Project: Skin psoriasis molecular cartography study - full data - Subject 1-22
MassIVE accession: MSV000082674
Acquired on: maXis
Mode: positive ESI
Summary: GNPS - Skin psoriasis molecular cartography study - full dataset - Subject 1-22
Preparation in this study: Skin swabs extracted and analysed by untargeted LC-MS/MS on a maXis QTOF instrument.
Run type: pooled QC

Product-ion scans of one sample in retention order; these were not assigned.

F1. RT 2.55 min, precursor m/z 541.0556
- major [10-100%]: 156.012, 271.031, 272.034
- minor [0-10%]: 273.028

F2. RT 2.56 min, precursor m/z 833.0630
- major [10-100%]: 293.014, 294.014, 563.040
- minor [0-10%]: 295.011, 311.024, 564.046

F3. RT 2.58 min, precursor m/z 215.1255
- major [10-100%]: 215.124
- minor [0-10%]: 95.084, 97.067, 139.073, 157.018, 159.030, 163.076, 171.105, 173.080, 181.083, 197.041, 199.004, 199.092, 203.055

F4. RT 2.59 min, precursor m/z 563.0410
- major [10-100%]: 293.013, 294.018, 295.013
- minor [0-10%]: 163.060, 235.987, 248.087, 271.027, 279.081, 283.147, 293.177, 311.026, 363.027, 365.147, 454.907

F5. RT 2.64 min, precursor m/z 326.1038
- major [10-100%]: 117.094, 175.132, 210.054, 282.077, 298.071, 309.227, 326.103
- minor [0-10%]: 115.078, 115.962, 211.058, 224.069, 254.041, 268.068, 293.180

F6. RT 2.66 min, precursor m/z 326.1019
- major [10-100%]: 117.088, 175.125, 182.057, 183.102, 224.071, 252.069, 254.041, 282.073, 298.068, 309.221, 326.101
- minor [0-10%]: 211.065, 291.167, 310.234

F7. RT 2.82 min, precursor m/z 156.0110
- major [10-100%]: 82.028, 92.048, 99.057, 108.045, 111.080, 134.008, 138.996, 139.073, 156.009
- minor [0-10%]: 109.098, 136.953

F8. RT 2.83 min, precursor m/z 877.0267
- major [10-100%]: 307.003, 308.006, 309.000
- minor [0-10%]: 310.002, 325.014

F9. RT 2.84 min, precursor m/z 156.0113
- major [10-100%]: 97.064, 108.046, 108.060, 110.058, 125.057, 128.102, 137.059, 139.074, 143.006, 156.010
- minor [0-10%]: 101.064, 102.952, 120.081, 136.953

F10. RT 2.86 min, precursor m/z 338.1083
- major [10-100%]: 87.043, 101.057, 182.059, 210.055, 254.050, 282.078, 312.088, 338.109
- minor [0-10%]: 88.044, 99.086, 134.995, 238.776, 294.069, 330.002

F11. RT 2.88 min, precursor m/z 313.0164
- major [10-100%]: 136.040, 149.060, 183.062, 184.005, 185.015, 313.016
- minor [0-10%]: 107.089, 123.082, 129.050, 197.129, 237.080, 254.221, 311.184, 311.223

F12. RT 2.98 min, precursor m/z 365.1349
- major [10-100%]: 117.091, 157.122, 349.259, 350.256, 365.134
- minor [0-10%]: 101.099, 157.083, 157.156, 175.128, 215.014, 233.078, 235.131, 307.161, 350.117

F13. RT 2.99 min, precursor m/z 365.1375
- major [10-100%]: 157.119, 349.257, 365.137
- minor [0-10%]: 115.084, 151.103, 169.074, 175.127, 180.986, 190.092, 212.107, 217.102, 274.865, 305.132, 332.111

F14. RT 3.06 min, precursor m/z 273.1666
- major [10-100%]: 273.167
- minor [0-10%]: 91.054, 97.066, 191.103, 213.180, 215.048, 237.147, 237.223, 238.111, 239.159, 247.078, 255.126, 263.076, 271.149

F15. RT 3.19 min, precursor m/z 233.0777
- major [10-100%]: 217.110, 217.143, 233.080
- minor [0-10%]: 95.051, 95.084, 97.070, 99.082, 100.046, 101.057, 111.040, 112.114, 151.081, 158.014, 164.144

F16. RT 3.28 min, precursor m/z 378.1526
- major [10-100%]: 272.094, 332.113, 333.115, 350.126, 351.128
- minor [0-10%]: 194.116, 233.078, 378.156

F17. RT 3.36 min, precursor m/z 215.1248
- major [10-100%]: 215.123
- minor [0-10%]: 92.058, 109.099, 109.121, 112.085, 119.084, 125.096, 155.123, 173.072, 179.007, 181.085, 184.113, 187.931, 197.117

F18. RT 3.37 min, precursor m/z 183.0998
- major [10-100%]: 93.074, 95.051, 97.066, 100.990, 117.075, 123.123, 124.051, 126.062, 145.968, 153.055, 155.107, 159.971, 165.095, 183.100

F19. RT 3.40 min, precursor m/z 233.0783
- major [10-100%]: 217.109, 233.082
- minor [0-10%]: 103.054, 111.078, 115.074, 143.105, 173.130, 197.119, 197.925, 199.130, 207.103, 209.038, 215.066, 216.163

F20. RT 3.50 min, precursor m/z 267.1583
- major [10-100%]: 115.074, 191.068, 231.162, 251.187, 267.156
- minor [0-10%]: 148.980, 157.097, 163.104, 175.129, 193.140, 207.021, 207.105, 223.113, 249.155

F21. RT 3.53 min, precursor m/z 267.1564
- major [10-100%]: 90.980, 115.075, 238.082, 249.169, 251.190, 267.156
- minor [0-10%]: 97.081, 117.087, 121.064, 139.078, 209.121, 233.176, 250.133, 261.151

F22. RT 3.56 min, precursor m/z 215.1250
- major [10-100%]: 215.124
- minor [0-10%]: 99.043, 122.107, 143.036, 170.054, 170.166, 181.122, 182.123, 184.023, 194.020, 198.956, 203.029, 211.074, 213.012

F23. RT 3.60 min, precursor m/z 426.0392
- major [10-100%]: 99.079, 101.058, 108.043, 156.010, 157.121, 329.023, 407.301, 408.304, 426.038
- minor [0-10%]: 140.026, 184.099, 217.141, 291.216, 311.020

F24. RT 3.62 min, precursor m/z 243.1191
- major [10-100%]: 112.048, 167.113, 243.118
- minor [0-10%]: 97.066, 97.105, 113.096, 129.051, 161.092, 165.100, 172.997, 184.109, 191.103, 204.989, 225.090

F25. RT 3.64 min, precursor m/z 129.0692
- major [10-100%]: 129.070
- minor [0-10%]: 83.085, 126.044

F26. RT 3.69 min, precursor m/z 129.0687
- major [10-100%]: 111.081, 129.070
- minor [0-10%]: 109.950, 113.057

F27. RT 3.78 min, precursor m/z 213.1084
- major [10-100%]: 213.110
- minor [0-10%]: 117.072, 140.069, 150.062, 151.118, 167.107, 171.064, 173.095, 177.094, 178.130, 194.982, 195.134, 196.103, 211.095

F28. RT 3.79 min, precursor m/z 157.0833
- major [10-100%]: 97.062, 111.077, 113.062, 137.971, 139.076, 141.051, 141.090, 157.082

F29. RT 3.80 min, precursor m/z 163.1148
- major [10-100%]: 101.061, 105.034, 127.075, 145.102, 146.109, 163.112
- minor [0-10%]: 121.069, 133.025, 147.062

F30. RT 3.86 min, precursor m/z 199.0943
- major [10-100%]: 155.032, 163.075, 197.086, 199.092
- minor [0-10%]: 97.099, 108.087, 113.095, 155.100, 163.118, 181.041, 181.089, 182.127, 183.100, 195.023
